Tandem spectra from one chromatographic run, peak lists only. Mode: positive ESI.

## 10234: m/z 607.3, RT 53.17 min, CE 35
**vs [over 50%]** 547.3
**m [4 to 15%]** 395.2 / 548.3
**w [up to 4%]** 575.2 / 579.3

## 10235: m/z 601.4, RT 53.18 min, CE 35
**vs [over 50%]** 583.3
**s [15 to 50%]** 221.2 / 222.2 / 223.2 / 420.2 / 421.4 / 433.3 / 508.4 / 509.3 / 545.3

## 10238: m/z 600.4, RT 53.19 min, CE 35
**vs [over 50%]** 221.2 / 508.4 / 581.4 / 582.3
**s [15 to 50%]** 222.2 / 391.2 / 392.3 / 419.3 / 420.3 / 507.4

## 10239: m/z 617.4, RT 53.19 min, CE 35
**vs [over 50%]** 599.4
**s [15 to 50%]** 221.3 / 431.3 / 524.2 / 525.4 / 598.4
**m [4 to 15%]** 286.3 / 299.2 / 391.3 / 581.4

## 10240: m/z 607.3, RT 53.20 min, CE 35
**vs [over 50%]** 547.3
**m [4 to 15%]** 548.2 / 575.3
**w [up to 4%]** 395.2 / 579.3

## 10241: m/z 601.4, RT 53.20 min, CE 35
**vs [over 50%]** 582.3 / 583.4
**s [15 to 50%]** 221.2 / 222.3 / 300.2 / 392.3 / 420.4 / 421.3 / 508.3 / 509.2

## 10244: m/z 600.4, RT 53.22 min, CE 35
**vs [over 50%]** 221.2 / 508.4 / 582.4
**s [15 to 50%]** 222.2 / 391.4 / 392.3 / 420.3 / 432.3 / 507.4 / 544.4

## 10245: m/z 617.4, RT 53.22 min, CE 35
**vs [over 50%]** 598.6 / 599.3
**s [15 to 50%]** 221.2 / 431.3 / 524.2 / 525.3
**m [4 to 15%]** 286.3 / 287.3 / 523.2 / 581.4

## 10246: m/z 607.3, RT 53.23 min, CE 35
**vs [over 50%]** 547.3
**m [4 to 15%]** 395.2 / 548.3
**w [up to 4%]** 575.2 / 579.3

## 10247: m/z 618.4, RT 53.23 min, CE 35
**vs [over 50%]** 600.4
**s [15 to 50%]** 432.3 / 525.5 / 526.4
**m [4 to 15%]** 197.2 / 222.2 / 286.4 / 287.2 / 392.4 / 508.3

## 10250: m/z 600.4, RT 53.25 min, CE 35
**vs [over 50%]** 221.2 / 508.3 / 582.3
**s [15 to 50%]** 222.2 / 391.3 / 419.3 / 420.3 / 431.3 / 507.3 / 581.3

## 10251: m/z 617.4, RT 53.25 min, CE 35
**vs [over 50%]** 599.3
**s [15 to 50%]** 221.1 / 523.8 / 524.6 / 525.5 / 598.4
**m [4 to 15%]** 286.1 / 287.3 / 299.3 / 431.3

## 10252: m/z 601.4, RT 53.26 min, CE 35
**vs [over 50%]** 509.5 / 583.5
**s [15 to 50%]** 221.2 / 222.2 / 223.3 / 420.4 / 421.4 / 508.6 / 545.2 / 582.8

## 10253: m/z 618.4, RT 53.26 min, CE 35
**vs [over 50%]** 600.4
**s [15 to 50%]** 526.3
**m [4 to 15%]** 221.2 / 222.3 / 288.2 / 392.3 / 432.4 / 525.3 / 560.3 / 564.3

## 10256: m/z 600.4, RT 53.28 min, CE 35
**vs [over 50%]** 221.2 / 508.4 / 581.4 / 582.4
**s [15 to 50%]** 222.3 / 391.3 / 419.2 / 420.3 / 507.3 / 564.4

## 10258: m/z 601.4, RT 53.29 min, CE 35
**vs [over 50%]** 509.3 / 583.3
**s [15 to 50%]** 221.2 / 222.3 / 508.5 / 565.4
**m [4 to 15%]** 223.2 / 392.2 / 393.1 / 421.3

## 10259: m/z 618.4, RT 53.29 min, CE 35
**vs [over 50%]** 599.9 / 600.6
**s [15 to 50%]** 526.3 / 559.5 / 560.5 / 582.3
**m [4 to 15%]** 221.3 / 233.3 / 287.4 / 525.4

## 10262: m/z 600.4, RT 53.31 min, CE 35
**vs [over 50%]** 221.1 / 508.3 / 582.3
**s [15 to 50%]** 222.3 / 223.3 / 387.3 / 420.3 / 507.3 / 544.3 / 581.4

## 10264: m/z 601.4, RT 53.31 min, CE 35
**vs [over 50%]** 509.3 / 583.3
**s [15 to 50%]** 221.2 / 222.2 / 223.3 / 420.3 / 421.4 / 508.5 / 545.3 / 582.3

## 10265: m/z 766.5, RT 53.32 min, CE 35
**vs [over 50%]** 587.5 / 597.4
**m [4 to 15%]** 473.3 / 515.5 / 522.0 / 542.3 / 569.2 / 681.9
**w [up to 4%]** 569.8 / 626.1

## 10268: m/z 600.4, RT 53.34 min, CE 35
**vs [over 50%]** 221.2 / 507.3 / 508.4 / 581.4 / 582.3
**s [15 to 50%]** 222.2 / 391.5 / 419.3 / 420.3 / 544.3

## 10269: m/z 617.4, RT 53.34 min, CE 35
**vs [over 50%]** 599.4
**s [15 to 50%]** 524.3 / 581.5 / 598.4
**m [4 to 15%]** 221.3 / 233.3 / 286.1 / 391.3 / 431.2 / 525.3

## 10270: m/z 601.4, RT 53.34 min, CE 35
**vs [over 50%]** 508.3 / 509.3 / 583.3
**s [15 to 50%]** 221.1 / 222.2 / 223.2 / 565.4
**m [4 to 15%]** 287.3 / 392.3 / 545.0

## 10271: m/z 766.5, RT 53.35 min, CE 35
**vs [over 50%]** 587.4 / 597.4
**m [4 to 15%]** 335.2 / 457.4 / 519.1 / 569.4 / 670.3 / 731.0 / 739.2
**w [up to 4%]** 373.2

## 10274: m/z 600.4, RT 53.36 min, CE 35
**vs [over 50%]** 221.2 / 508.4 / 582.3
**s [15 to 50%]** 222.2 / 388.2 / 392.4 / 432.4 / 442.3 / 507.5 / 544.4

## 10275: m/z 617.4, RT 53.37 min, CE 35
**vs [over 50%]** 599.4
**s [15 to 50%]** 221.3 / 524.2 / 525.3 / 581.4 / 598.3
**m [4 to 15%]** 286.2 / 287.3 / 391.3 / 431.4

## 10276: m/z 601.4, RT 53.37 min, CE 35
**vs [over 50%]** 509.3 / 583.4
**s [15 to 50%]** 221.2 / 222.3 / 392.3 / 393.3 / 508.3 / 545.5 / 565.3 / 582.8

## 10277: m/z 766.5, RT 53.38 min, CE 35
**vs [over 50%]** 587.5 / 597.4
**m [4 to 15%]** 254.3 / 309.5 / 471.3 / 558.1 / 569.2 / 723.7 / 725.7 / 731.3

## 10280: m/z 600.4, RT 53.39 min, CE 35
**vs [over 50%]** 221.3 / 507.3 / 508.3 / 581.4 / 582.3
**s [15 to 50%]** 222.3 / 391.3 / 419.2 / 420.4 / 432.4

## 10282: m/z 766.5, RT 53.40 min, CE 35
**vs [over 50%]** 587.4 / 597.4
**s [15 to 50%]** 749.2
**m [4 to 15%]** 445.5 / 471.4 / 566.4 / 569.3 / 598.1 / 731.3 / 748.4

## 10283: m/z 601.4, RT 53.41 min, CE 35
**vs [over 50%]** 509.3 / 583.5
**s [15 to 50%]** 221.2 / 222.3 / 392.3 / 393.2 / 421.3 / 508.3 / 545.4 / 582.8

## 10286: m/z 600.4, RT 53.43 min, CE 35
**vs [over 50%]** 221.1 / 507.3 / 508.3 / 582.4
**s [15 to 50%]** 222.2 / 392.3 / 420.4 / 432.3 / 564.4 / 581.3

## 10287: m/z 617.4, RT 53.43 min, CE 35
**vs [over 50%]** 599.5
**s [15 to 50%]** 525.4 / 598.7
**m [4 to 15%]** 221.1 / 286.3 / 391.3 / 431.3 / 524.3 / 559.4 / 581.3

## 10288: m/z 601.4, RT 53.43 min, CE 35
**vs [over 50%]** 509.3 / 583.3
**s [15 to 50%]** 221.1 / 222.3 / 223.2 / 421.5 / 508.6 / 565.3
**m [4 to 15%]** 208.3 / 582.3

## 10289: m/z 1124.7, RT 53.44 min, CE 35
**vs [over 50%]** 1066.7
**s [15 to 50%]** 1066.0 / 1106.6
**m [4 to 15%]** 995.6 / 1038.6 / 1096.6
**w [up to 4%]** 864.5 / 995.0 / 1062.8

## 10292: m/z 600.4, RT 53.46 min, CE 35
**vs [over 50%]** 221.1 / 507.5 / 508.4 / 582.3
**s [15 to 50%]** 222.2 / 391.3 / 419.3 / 564.4 / 581.3
**m [4 to 15%]** 299.1

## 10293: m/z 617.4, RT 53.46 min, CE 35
**vs [over 50%]** 599.4
**s [15 to 50%]** 286.2 / 525.4
**m [4 to 15%]** 221.2 / 233.3 / 313.3 / 391.1 / 431.2 / 581.4 / 598.3

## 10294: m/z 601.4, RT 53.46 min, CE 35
**vs [over 50%]** 508.2 / 509.3 / 583.5
**s [15 to 50%]** 221.3 / 222.3 / 223.4 / 582.9
**m [4 to 15%]** 365.3 / 378.3 / 545.4

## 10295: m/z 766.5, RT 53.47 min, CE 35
**vs [over 50%]** 587.5 / 597.4
**s [15 to 50%]** 731.3
**m [4 to 15%]** 435.1 / 477.6 / 487.3 / 501.8 / 569.5 / 655.7 / 747.8

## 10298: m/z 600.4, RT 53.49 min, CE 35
**vs [over 50%]** 508.3 / 582.4
**s [15 to 50%]** 221.3 / 222.3 / 507.3
**m [4 to 15%]** 207.3 / 209.3 / 281.2 / 392.3 / 544.0

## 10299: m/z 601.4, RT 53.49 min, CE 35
**vs [over 50%]** 509.3 / 583.3
**s [15 to 50%]** 221.2 / 508.4
**m [4 to 15%]** 222.3 / 223.3 / 392.3 / 393.3 / 420.5 / 565.4

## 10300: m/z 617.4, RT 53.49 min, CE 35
**vs [over 50%]** 599.3
**s [15 to 50%]** 221.3 / 286.3 / 391.4 / 525.4 / 581.4
**m [4 to 15%]** 287.4 / 299.2 / 431.3 / 524.5

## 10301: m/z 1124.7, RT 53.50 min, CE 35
**vs [over 50%]** 1066.6
**s [15 to 50%]** 1106.6
**m [4 to 15%]** 995.6 / 1065.7 / 1096.7
**w [up to 4%]** 864.5 / 1038.6

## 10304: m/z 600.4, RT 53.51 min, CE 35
**vs [over 50%]** 507.3 / 508.3 / 581.3 / 582.3
**s [15 to 50%]** 221.1
**m [4 to 15%]** 209.2 / 299.2 / 392.2 / 419.3 / 564.4

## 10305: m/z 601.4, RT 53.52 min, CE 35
**vs [over 50%]** 509.4 / 583.3
**s [15 to 50%]** 221.3 / 508.3 / 565.4
**m [4 to 15%]** 209.2 / 222.2 / 378.3 / 391.3 / 393.3

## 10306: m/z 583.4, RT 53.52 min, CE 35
**vs [over 50%]** 565.3
**s [15 to 50%]** 221.2 / 491.2
**m [4 to 15%]** 209.2 / 287.2 / 375.2 / 385.4 / 403.4 / 509.4 / 547.3

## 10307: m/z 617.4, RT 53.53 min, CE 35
**vs [over 50%]** 599.5
**s [15 to 50%]** 221.2 / 286.2 / 524.4 / 525.3 / 581.3 / 598.8
**m [4 to 15%]** 223.4 / 287.2 / 313.3

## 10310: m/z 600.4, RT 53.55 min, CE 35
**vs [over 50%]** 507.3 / 508.3 / 581.4 / 582.4
**s [15 to 50%]** 221.1
**m [4 to 15%]** 222.1 / 365.3 / 391.3 / 419.3 / 564.3

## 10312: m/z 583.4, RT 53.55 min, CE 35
**vs [over 50%]** 565.5
**s [15 to 50%]** 221.2 / 491.3
**m [4 to 15%]** 277.3 / 301.4 / 375.3 / 403.4 / 425.3 / 527.4 / 547.4

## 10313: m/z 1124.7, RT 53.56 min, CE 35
**vs [over 50%]** 1066.5
**s [15 to 50%]** 1106.5
**m [4 to 15%]** 995.6
**w [up to 4%]** 864.6 / 1038.6 / 1067.6 / 1096.6

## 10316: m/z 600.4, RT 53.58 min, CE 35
**vs [over 50%]** 508.3 / 582.4
**s [15 to 50%]** 221.2 / 507.3 / 581.5
**m [4 to 15%]** 207.2 / 222.3 / 233.2 / 377.3 / 442.3

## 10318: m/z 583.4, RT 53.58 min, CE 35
**vs [over 50%]** 565.3
**s [15 to 50%]** 221.2 / 375.2 / 491.4
**m [4 to 15%]** 207.3 / 385.3 / 403.3 / 509.3 / 527.5 / 547.4

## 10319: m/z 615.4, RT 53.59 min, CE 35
**vs [over 50%]** 523.3 / 597.3
**s [15 to 50%]** 221.2 / 286.2
**m [4 to 15%]** 233.2 / 271.2 / 312.3 / 377.3 / 505.4 / 579.4

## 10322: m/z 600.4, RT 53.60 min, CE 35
**vs [over 50%]** 508.3 / 582.4
**s [15 to 50%]** 221.2 / 222.2 / 507.4 / 581.4
**m [4 to 15%]** 299.3 / 365.4 / 378.2 / 564.5

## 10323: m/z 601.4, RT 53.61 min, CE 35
**vs [over 50%]** 509.4 / 583.3
**s [15 to 50%]** 221.4 / 222.3 / 508.2
**m [4 to 15%]** 223.3 / 365.3 / 393.3 / 545.5 / 565.3

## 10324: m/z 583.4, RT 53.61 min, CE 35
**vs [over 50%]** 565.4
**s [15 to 50%]** 221.3 / 375.2 / 403.3 / 491.4 / 547.5
**m [4 to 15%]** 207.2 / 247.3 / 329.4 / 509.3

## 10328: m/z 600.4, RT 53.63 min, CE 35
**vs [over 50%]** 508.4 / 582.4
**s [15 to 50%]** 221.2 / 507.5 / 581.4
**m [4 to 15%]** 207.2 / 222.2 / 391.5 / 420.2 / 494.2

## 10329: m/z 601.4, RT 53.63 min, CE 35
**vs [over 50%]** 508.5 / 509.4 / 583.3
**s [15 to 50%]** 221.2 / 222.1 / 565.3
**m [4 to 15%]** 223.1 / 287.2 / 378.4 / 393.3

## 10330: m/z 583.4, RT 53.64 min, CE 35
**vs [over 50%]** 491.4 / 565.4
**s [15 to 50%]** 221.2 / 375.3
**m [4 to 15%]** 207.2 / 357.3 / 403.3 / 509.3 / 527.2 / 547.4

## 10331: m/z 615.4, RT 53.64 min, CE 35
**vs [over 50%]** 523.3 / 597.3
**s [15 to 50%]** 221.1 / 285.2 / 286.2
**m [4 to 15%]** 377.3 / 389.2 / 429.3 / 557.4 / 579.3

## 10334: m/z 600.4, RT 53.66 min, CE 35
**vs [over 50%]** 507.3 / 508.3 / 582.3
**s [15 to 50%]** 221.2 / 391.2 / 419.3 / 581.4
**m [4 to 15%]** 209.2 / 222.2 / 420.4

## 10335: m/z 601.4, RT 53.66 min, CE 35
**vs [over 50%]** 509.3 / 583.3
**s [15 to 50%]** 221.2 / 508.4
**m [4 to 15%]** 222.2 / 223.3 / 379.3 / 391.4 / 421.4 / 565.3

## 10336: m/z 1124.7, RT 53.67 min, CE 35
**vs [over 50%]** 1066.6
**s [15 to 50%]** 1106.6
**m [4 to 15%]** 995.5 / 1065.9
**w [up to 4%]** 1038.5 / 1096.6

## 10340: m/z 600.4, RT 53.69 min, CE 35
**vs [over 50%]** 221.2 / 507.4 / 508.3 / 581.4 / 582.4
**s [15 to 50%]** 377.2 / 391.2 / 419.3 / 431.2 / 544.3

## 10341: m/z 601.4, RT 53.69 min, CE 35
**vs [over 50%]** 509.4 / 583.2
**s [15 to 50%]** 221.4 / 508.2
**m [4 to 15%]** 222.3 / 300.5 / 392.3 / 421.2 / 521.3 / 545.3

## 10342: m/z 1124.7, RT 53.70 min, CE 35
**vs [over 50%]** 1066.5
**s [15 to 50%]** 1106.6
**m [4 to 15%]** 995.6
**w [up to 4%]** 1038.6 / 1096.7

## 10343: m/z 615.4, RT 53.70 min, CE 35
**vs [over 50%]** 523.3 / 597.3
**s [15 to 50%]** 221.3 / 286.3 / 429.2 / 557.3
**m [4 to 15%]** 261.3 / 353.2 / 377.3 / 598.1

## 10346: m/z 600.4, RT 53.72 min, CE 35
**vs [over 50%]** 221.1 / 508.4 / 582.3
**s [15 to 50%]** 222.2 / 378.2 / 392.3 / 420.3 / 432.3 / 507.5 / 581.4

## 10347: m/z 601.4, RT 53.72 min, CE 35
**vs [over 50%]** 509.3 / 583.5
**s [15 to 50%]** 221.2 / 222.2 / 393.3 / 508.3 / 565.2 / 582.8
**m [4 to 15%]** 420.4 / 545.3

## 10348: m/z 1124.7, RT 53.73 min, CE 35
**vs [over 50%]** 1066.5
**s [15 to 50%]** 1106.6
**m [4 to 15%]** 995.6
**w [up to 4%]** 1038.6 / 1096.6

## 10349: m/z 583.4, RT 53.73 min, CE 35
**vs [over 50%]** 565.4
**s [15 to 50%]** 403.2 / 491.3
**m [4 to 15%]** 221.2 / 235.3 / 283.2 / 357.3 / 375.2 / 509.2 / 547.4

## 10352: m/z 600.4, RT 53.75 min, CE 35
**vs [over 50%]** 221.2 / 508.3 / 582.4
**s [15 to 50%]** 209.2 / 222.3 / 420.2 / 432.3 / 507.5 / 581.5
**m [4 to 15%]** 392.3

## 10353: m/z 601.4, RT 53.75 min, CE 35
**vs [over 50%]** 583.4
**s [15 to 50%]** 221.3 / 222.3 / 433.4 / 508.4 / 509.3 / 565.4 / 582.7
**m [4 to 15%]** 393.4 / 420.3

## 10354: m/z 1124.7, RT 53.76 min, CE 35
**vs [over 50%]** 1066.6
**s [15 to 50%]** 1065.7 / 1106.6
**m [4 to 15%]** 995.6 / 1096.6
**w [up to 4%]** 864.5 / 1038.6 / 1105.7

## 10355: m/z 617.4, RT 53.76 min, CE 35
**vs [over 50%]** 599.3
**s [15 to 50%]** 581.3
**m [4 to 15%]** 209.2 / 221.2 / 223.4 / 286.3 / 299.3 / 365.2 / 391.3 / 405.2

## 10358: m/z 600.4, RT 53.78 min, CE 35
**vs [over 50%]** 221.1 / 508.4 / 582.4
**s [15 to 50%]** 222.2 / 391.3 / 392.2 / 419.2 / 420.3 / 507.7 / 581.3

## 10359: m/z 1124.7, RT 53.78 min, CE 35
**vs [over 50%]** 1066.5
**s [15 to 50%]** 1106.6
**m [4 to 15%]** 995.5
**w [up to 4%]** 1038.6 / 1096.6

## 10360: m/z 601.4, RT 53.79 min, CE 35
**vs [over 50%]** 509.4 / 583.3
**s [15 to 50%]** 221.1 / 222.1 / 392.3 / 393.3 / 421.4 / 433.3 / 508.3 / 582.5

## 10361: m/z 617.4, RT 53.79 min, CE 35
**vs [over 50%]** 599.5
**s [15 to 50%]** 525.3 / 581.4
**m [4 to 15%]** 221.3 / 223.2 / 285.9 / 287.2 / 391.3 / 431.3 / 598.9

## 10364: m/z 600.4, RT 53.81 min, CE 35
**vs [over 50%]** 221.2 / 508.4 / 582.4
**s [15 to 50%]** 222.2 / 299.3 / 388.4 / 392.3 / 420.3 / 432.3 / 581.8

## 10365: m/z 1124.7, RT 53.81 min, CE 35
**vs [over 50%]** 1066.6
**s [15 to 50%]** 1065.7 / 1106.7
**m [4 to 15%]** 995.6 / 1106.1
**w [up to 4%]** 1038.7 / 1062.7 / 1096.6

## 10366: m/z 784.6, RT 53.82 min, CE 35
**vs [over 50%]** 507.3 / 519.3
**s [15 to 50%]** 313.1 / 335.4 / 504.4 / 506.5 / 520.4 / 535.3 / 573.4 / 591.3

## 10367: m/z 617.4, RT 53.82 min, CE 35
**vs [over 50%]** 599.4
**m [4 to 15%]** 221.4 / 233.1 / 237.2 / 286.4 / 287.2 / 341.3 / 391.2 / 525.2 / 581.4

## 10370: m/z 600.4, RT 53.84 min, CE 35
**vs [over 50%]** 508.3 / 582.4
**s [15 to 50%]** 221.2 / 222.2 / 392.3 / 419.2 / 432.2 / 507.3 / 544.3 / 581.4

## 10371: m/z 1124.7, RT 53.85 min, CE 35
**vs [over 50%]** 1066.5
**s [15 to 50%]** 1106.6
**m [4 to 15%]** 995.6
**w [up to 4%]** 1038.7 / 1067.6 / 1096.6

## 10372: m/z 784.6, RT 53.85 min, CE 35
**vs [over 50%]** 507.2 / 519.3 / 591.4
**s [15 to 50%]** 313.4 / 335.4 / 502.4 / 520.3 / 553.1 / 643.4
**m [4 to 15%]** 491.3

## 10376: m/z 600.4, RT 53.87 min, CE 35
**vs [over 50%]** 221.2 / 508.4 / 581.4 / 582.4
**s [15 to 50%]** 209.2 / 222.3 / 391.2 / 419.2 / 420.3 / 507.4

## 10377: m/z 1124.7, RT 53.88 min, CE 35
**vs [over 50%]** 1066.5
**s [15 to 50%]** 1106.6
**m [4 to 15%]** 995.6
**w [up to 4%]** 1038.5 / 1096.6

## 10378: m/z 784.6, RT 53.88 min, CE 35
**vs [over 50%]** 507.3 / 519.3
**s [15 to 50%]** 313.2 / 502.4 / 505.7 / 590.8 / 591.5
**m [4 to 15%]** 504.1 / 527.1 / 643.3

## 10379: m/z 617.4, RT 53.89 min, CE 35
**vs [over 50%]** 599.4
**s [15 to 50%]** 221.2 / 525.3 / 581.4
**m [4 to 15%]** 223.4 / 233.2 / 253.3 / 286.4 / 335.2 / 431.4

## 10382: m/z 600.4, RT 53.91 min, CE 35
**vs [over 50%]** 581.4 / 582.4
**s [15 to 50%]** 221.2 / 222.3 / 377.2 / 378.3 / 419.3 / 507.5 / 508.5 / 564.4

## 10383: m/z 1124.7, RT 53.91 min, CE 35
**vs [over 50%]** 1065.6 / 1066.6
**s [15 to 50%]** 1106.6
**m [4 to 15%]** 994.5 / 995.5 / 1038.6 / 1096.6 / 1105.7
**w [up to 4%]** 864.5 / 1037.7

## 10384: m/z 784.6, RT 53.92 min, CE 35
**vs [over 50%]** 507.3 / 519.3
**s [15 to 50%]** 335.4 / 503.6 / 504.4 / 505.5 / 511.1 / 522.2 / 591.6 / 643.3

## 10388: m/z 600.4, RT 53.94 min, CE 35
**vs [over 50%]** 221.1 / 508.4 / 582.4
**s [15 to 50%]** 222.2 / 391.5 / 392.3 / 419.3 / 420.3 / 507.5 / 581.7

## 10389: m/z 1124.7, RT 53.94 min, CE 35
**vs [over 50%]** 1066.6
**s [15 to 50%]** 1065.6 / 1106.6
**m [4 to 15%]** 995.6 / 1105.7
**w [up to 4%]** 864.4 / 994.6 / 1037.8 / 1038.6 / 1096.6

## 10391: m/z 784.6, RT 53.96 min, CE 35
**vs [over 50%]** 507.4 / 573.5 / 643.4
**s [15 to 50%]** 263.1 / 335.4 / 390.4 / 502.6 / 520.2 / 591.3 / 766.6

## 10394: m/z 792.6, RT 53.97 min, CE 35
**vs [over 50%]** 613.5
**s [15 to 50%]** 335.4 / 732.7 / 773.6 / 774.7
**m [4 to 15%]** 345.6 / 595.5 / 733.7 / 756.7 / 772.3

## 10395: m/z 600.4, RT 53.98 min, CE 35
**vs [over 50%]** 221.2 / 508.4 / 582.3
**s [15 to 50%]** 222.2 / 378.4 / 391.3 / 392.3 / 420.3 / 564.3 / 581.3

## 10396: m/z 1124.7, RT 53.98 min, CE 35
**vs [over 50%]** 1066.5
**s [15 to 50%]** 1106.6
**m [4 to 15%]** 995.6
**w [up to 4%]** 1038.6 / 1096.6

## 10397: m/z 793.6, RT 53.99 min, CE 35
**vs [over 50%]** 614.5
**s [15 to 50%]** 435.2 / 567.0 / 596.4 / 613.6 / 757.8 / 775.7
**m [4 to 15%]** 338.2 / 584.5 / 652.6

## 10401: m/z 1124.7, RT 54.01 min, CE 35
**vs [over 50%]** 1066.6
**s [15 to 50%]** 1106.6
**m [4 to 15%]** 995.7 / 1065.7
**w [up to 4%]** 1038.7 / 1096.6

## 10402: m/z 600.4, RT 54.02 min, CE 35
**vs [over 50%]** 508.4 / 582.3
**s [15 to 50%]** 221.2 / 222.2 / 392.4 / 420.4 / 432.3 / 544.2
**m [4 to 15%]** 207.2 / 365.4

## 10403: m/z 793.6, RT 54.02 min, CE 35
**vs [over 50%]** 614.6
**s [15 to 50%]** 613.7 / 671.7
**m [4 to 15%]** 319.2 / 356.8 / 384.2 / 540.6 / 651.8 / 733.9 / 775.2

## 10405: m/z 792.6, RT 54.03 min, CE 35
**vs [over 50%]** 613.4
**s [15 to 50%]** 757.2
**m [4 to 15%]** 335.4 / 469.9 / 595.3 / 612.7 / 732.3 / 733.6 / 773.7 / 775.1

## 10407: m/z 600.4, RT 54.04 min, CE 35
**vs [over 50%]** 582.3
**s [15 to 50%]** 221.2 / 222.3 / 392.2 / 420.4 / 507.5 / 508.4
**m [4 to 15%]** 378.4 / 388.3 / 564.4

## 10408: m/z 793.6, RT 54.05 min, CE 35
**vs [over 50%]** 614.5
**s [15 to 50%]** 596.5 / 758.1 / 775.0
**m [4 to 15%]** 307.2 / 336.4 / 369.6 / 490.8 / 533.2 / 680.3

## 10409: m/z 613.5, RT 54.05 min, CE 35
**vs [over 50%]** 595.5
**s [15 to 50%]** 448.2 / 503.3 / 521.4 / 539.3
**m [4 to 15%]** 335.3 / 337.4 / 489.4 / 517.4 / 529.4

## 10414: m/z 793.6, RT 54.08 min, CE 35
**vs [over 50%]** 614.4
**s [15 to 50%]** 613.4 / 758.5 / 774.8 / 775.9
**m [4 to 15%]** 504.2 / 522.4 / 596.5 / 740.5 / 757.5

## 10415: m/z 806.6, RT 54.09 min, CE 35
**vs [over 50%]** 613.4
**s [15 to 50%]** 335.3 / 595.4
**m [4 to 15%]** 259.2 / 333.3 / 337.4 / 503.3 / 521.5 / 548.0
**w [up to 4%]** 317.3

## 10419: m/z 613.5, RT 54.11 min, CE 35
**vs [over 50%]** 595.4
**s [15 to 50%]** 503.4 / 521.5 / 539.3
**m [4 to 15%]** 335.3 / 337.4 / 448.3 / 489.4 / 517.4 / 557.4

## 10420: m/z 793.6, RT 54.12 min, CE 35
**vs [over 50%]** 614.4 / 774.8
**s [15 to 50%]** 613.5
**m [4 to 15%]** 338.1 / 403.8 / 406.2 / 487.3 / 522.4 / 596.3 / 610.5

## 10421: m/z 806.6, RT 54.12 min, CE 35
**vs [over 50%]** 613.4
**s [15 to 50%]** 335.3 / 595.6
**m [4 to 15%]** 261.4 / 333.3 / 337.2 / 521.4 / 529.4 / 539.5 / 543.5

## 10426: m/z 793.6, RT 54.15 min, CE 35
**vs [over 50%]** 614.5
**s [15 to 50%]** 613.6
**m [4 to 15%]** 472.1 / 530.5 / 596.5 / 637.8 / 733.5 / 758.0 / 758.7 / 774.5

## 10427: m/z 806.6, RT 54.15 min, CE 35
**vs [over 50%]** 613.4
**s [15 to 50%]** 335.2 / 595.4
**m [4 to 15%]** 261.2 / 333.2 / 337.3 / 503.3 / 521.5 / 539.4 / 543.3

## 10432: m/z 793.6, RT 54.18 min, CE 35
**vs [over 50%]** 614.4
**s [15 to 50%]** 596.3 / 613.7
**m [4 to 15%]** 498.4 / 500.3 / 540.4 / 595.7 / 718.8 / 758.6 / 774.8

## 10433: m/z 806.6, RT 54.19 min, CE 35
**vs [over 50%]** 613.4
**s [15 to 50%]** 335.3 / 595.4
**m [4 to 15%]** 333.4 / 337.4 / 503.4 / 521.4 / 539.5
**w [up to 4%]** 317.3 / 543.3

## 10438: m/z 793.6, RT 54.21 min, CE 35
**vs [over 50%]** 613.9 / 614.7
**s [15 to 50%]** 336.5 / 378.3 / 544.4 / 596.4 / 733.4 / 758.9 / 774.9
**m [4 to 15%]** 758.1

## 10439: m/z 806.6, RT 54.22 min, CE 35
**vs [over 50%]** 613.5
**s [15 to 50%]** 335.3 / 595.5
**m [4 to 15%]** 317.2 / 333.3 / 337.2 / 503.4 / 521.5 / 539.4
**w [up to 4%]** 261.2

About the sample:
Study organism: Spinacia oleracea
Mass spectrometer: LTQ-FT (Thermo Fisher Scientific)
This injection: organism: Spinacia oleracea; tissue: leaf; cultivar: Kurohaminstarland
Data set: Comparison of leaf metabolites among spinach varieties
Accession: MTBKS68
